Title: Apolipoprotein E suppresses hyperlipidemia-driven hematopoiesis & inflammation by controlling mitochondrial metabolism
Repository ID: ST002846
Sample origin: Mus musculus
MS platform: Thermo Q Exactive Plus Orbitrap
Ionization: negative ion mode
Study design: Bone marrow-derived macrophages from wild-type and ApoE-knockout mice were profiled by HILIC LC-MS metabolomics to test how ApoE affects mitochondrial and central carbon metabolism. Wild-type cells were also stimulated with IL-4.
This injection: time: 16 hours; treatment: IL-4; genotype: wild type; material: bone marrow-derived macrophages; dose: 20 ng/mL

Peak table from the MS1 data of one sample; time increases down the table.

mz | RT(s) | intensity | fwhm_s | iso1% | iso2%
99.009 | 478 | 1.7e5 | 33 | - | -
103.004 | 478 | 1.7e5 | 32 | - | -
191.093 | 478 | 1.6e5 | 18 | - | -
156.931 | 478 | 1.6e5 | 13 | - | -
136.899 | 478 | 1.6e5 | 20 | - | -
210.012 | 478 | 1.5e5 | 7 | - | -
313.986 | 478 | 1.4e5 | 7 | - | -
89.019 | 478 | 1.4e5 | 13 | - | -
99.045 | 478 | 1.4e5 | 27 | - | -
112.999 | 478 | 1.3e5 | 25 | - | -
319.242 | 478 | 1.3e5 | 28 | - | -
246.882 | 478 | 1.2e5 | 7 | - | -
192.002 | 478 | 1.1e5 | 7 | - | -
209.059 | 478 | 1.1e5 | 13 | - | -
112.983 | 478 | 8.7e4 | 25 | - | -
184.062 | 478 | 8.3e4 | 12 | - | -
223.074 | 478 | 7.0e4 | 19 | - | -
166.836 | 479 | 9.3e5 | 10 | - | -
168.914 | 479 | 7.9e5 | 17 | - | -
112.986 | 479 | 5.9e5 | 55 | - | -
170.911 | 479 | 5.6e5 | 15 | - | -
351.103 | 479 | 5.4e5 | 10 | - | -
96.922 | 479 | 5.3e5 | 17 | - | -
387.079 | 479 | 4.9e5 | 8 | - | -
168.832 | 479 | 4.4e5 | 10 | - | -
184.945 | 479 | 4.1e5 | 7 | - | -
182.947 | 479 | 4.1e5 | 7 | - | -
198.925 | 479 | 3.9e5 | 7 | - | -
222.969 | 479 | 3.4e5 | 8 | - | -
158.847 | 479 | 2.7e5 | 15 | - | -
118.051 | 479 | 2.3e5 | 53 | - | -
126.031 | 479 | 2.2e5 | 64 | - | -
127.015 | 479 | 2.0e5 | 45 | - | -
200.922 | 479 | 1.6e5 | 7 | - | -
247.014 | 479 | 1.5e5 | 12 | - | -
231.068 | 479 | 1.2e5 | 8 | - | -
139.017 | 479 | 1.2e5 | 7 | - | -
152.884 | 479 | 1.1e5 | 22 | - | -
302.066 | 479 | 8.8e4 | 32 | - | -
108.030 | 479 | 7.2e4 | 10 | - | -
